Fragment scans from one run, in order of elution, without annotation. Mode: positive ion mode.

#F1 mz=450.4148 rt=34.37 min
95.077 (193), 98.978 (210), 113.026 (187), 113.093 (204), 117.089 (409), 135.164 (187), 141.157 (102), 279.101 (278), 298.914 (165), 299.303 (392), 300.306 (324), 301.292 (159), 317.309 (136), 351.268 (204), 371.159 (352), 372.776 (165), 415.293 (199), 422.096 (295), 431.363 (176), 433.394 (999), 434.384 (891), 435.278 (85), 443.306 (210), 446.284 (79), 448.172 (102), 448.284 (261), 448.804 (74), 450.412 (148)

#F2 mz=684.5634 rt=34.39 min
77.086 (31), 101.095 (31), 130.168 (32), 257.262 (72), 269.197 (30), 270.702 (35), 276.148 (57), 301.267 (43), 301.726 (33), 302.200 (39), 311.279 (48), 341.342 (51), 345.310 (40), 349.259 (32), 353.204 (38), 357.336 (38), 369.319 (30), 387.221 (33), 389.264 (38), 415.248 (41), 455.315 (35), 480.407 (33), 622.527 (35), 648.418 (37), 667.543 (90), 668.554 (48), 682.531 (57), 684.559 (999)

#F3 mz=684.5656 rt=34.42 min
102.130 (28), 111.108 (17), 120.081 (17), 133.080 (20), 259.125 (24), 273.192 (18), 276.152 (22), 295.204 (21), 300.153 (22), 301.283 (50), 303.067 (16), 363.308 (44), 369.742 (23), 372.210 (17), 402.281 (18), 403.343 (27), 418.773 (18), 421.356 (17), 432.305 (25), 447.270 (18), 486.359 (19), 508.141 (18), 523.445 (21), 564.419 (18), 631.624 (16), 650.547 (21), 667.536 (33), 684.561 (999)

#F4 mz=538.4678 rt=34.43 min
111.120 (26), 125.126 (19), 131.104 (57), 139.145 (15), 141.158 (16), 197.221 (15), 257.244 (21), 285.279 (434), 286.279 (114), 287.275 (15), 315.288 (214), 316.294 (50), 329.307 (122), 330.304 (34), 331.312 (13), 373.324 (44), 391.337 (49), 431.372 (85), 449.390 (28), 521.437 (23), 536.620 (22), 538.467 (999)

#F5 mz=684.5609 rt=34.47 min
117.088 (22), 257.250 (10), 273.263 (12), 276.145 (12), 284.215 (13), 292.763 (11), 301.271 (18), 302.193 (12), 311.784 (11), 316.727 (10), 328.223 (12), 345.302 (26), 351.202 (13), 363.301 (29), 364.307 (14), 389.257 (12), 403.333 (22), 404.327 (13), 409.246 (11), 434.287 (11), 447.300 (11), 461.290 (14), 482.371 (10), 503.499 (11), 665.683 (14), 667.531 (20), 682.532 (17), 684.560 (999)

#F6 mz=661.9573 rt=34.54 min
115.073 (548), 133.098 (634), 134.086 (560), 157.171 (475), 295.181 (475), 298.159 (621), 299.231 (585), 308.281 (682), 331.167 (560), 347.286 (621), 358.863 (475), 362.217 (572), 375.185 (475), 377.217 (768), 391.238 (524), 399.298 (475), 414.292 (646), 414.389 (560), 415.263 (487), 437.309 (634), 481.278 (560), 555.516 (487), 616.452 (512), 621.456 (500), 625.380 (804), 657.369 (719), 659.479 (999), 660.386 (487)

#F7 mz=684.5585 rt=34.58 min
111.116 (11), 257.241 (21), 277.208 (11), 301.271 (46), 302.296 (10), 311.777 (36), 341.338 (11), 345.286 (18), 347.181 (12), 360.782 (13), 363.300 (24), 403.339 (39), 404.334 (13), 424.319 (12), 447.293 (14), 459.304 (16), 479.366 (13), 505.327 (21), 619.357 (12), 621.392 (13), 632.117 (13), 649.536 (13), 667.547 (19), 668.503 (15), 681.370 (13), 682.492 (18), 682.625 (13), 684.563 (999)

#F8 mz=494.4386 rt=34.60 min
107.098 (45), 111.106 (39), 117.086 (129), 127.147 (64), 130.044 (577), 131.111 (87), 142.166 (36), 195.820 (47), 256.923 (34), 271.061 (34), 282.275 (44), 285.277 (178), 299.337 (43), 323.200 (33), 328.320 (44), 329.305 (999), 330.310 (221), 334.900 (47), 387.349 (212), 388.331 (45), 409.317 (35), 442.367 (31), 477.410 (99), 479.368 (34), 492.378 (74), 494.441 (727)

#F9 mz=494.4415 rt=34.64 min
97.098 (83), 99.113 (31), 111.110 (126), 117.088 (99), 118.090 (32), 125.129 (62), 127.143 (52), 130.039 (238), 131.103 (44), 133.095 (42), 141.160 (64), 241.250 (32), 281.192 (47), 285.275 (273), 286.272 (45), 329.307 (999), 330.308 (185), 331.311 (44), 347.328 (32), 387.348 (176), 388.342 (46), 477.418 (88), 494.441 (550)

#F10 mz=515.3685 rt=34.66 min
112.110 (15), 230.769 (8), 270.035 (25), 283.170 (9), 302.261 (14), 309.150 (6), 343.303 (10), 345.345 (5), 397.316 (10), 427.950 (8), 429.291 (8), 437.291 (10), 468.242 (8), 473.091 (8), 475.099 (8), 478.461 (7), 484.938 (5), 495.405 (9), 496.412 (5), 501.895 (17), 509.877 (9), 510.683 (5), 512.626 (8), 512.870 (5), 513.415 (94), 513.591 (6), 513.724 (6), 515.371 (999)

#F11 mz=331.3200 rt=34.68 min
48.899 (264), 103.129 (235), 313.878 (235), 319.006 (382), 329.187 (999)

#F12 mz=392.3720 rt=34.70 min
103.072 (149), 117.085 (411), 278.205 (96), 284.880 (74), 285.275 (999), 285.985 (46), 286.272 (78), 306.026 (124), 315.287 (198), 317.291 (170), 375.342 (266), 376.346 (138), 377.345 (138), 390.400 (181), 390.740 (35)

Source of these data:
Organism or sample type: Bacteria (unidentified marine isolate)
Mass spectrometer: micrOTOF-Q II
Extract: ethyl acetate
Material: bacterial culture extract
Insecticidal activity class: C
Medium: A1 liquid medium
Method: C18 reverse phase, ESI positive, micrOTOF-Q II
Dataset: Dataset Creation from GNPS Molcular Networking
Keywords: Marine, Bacteria
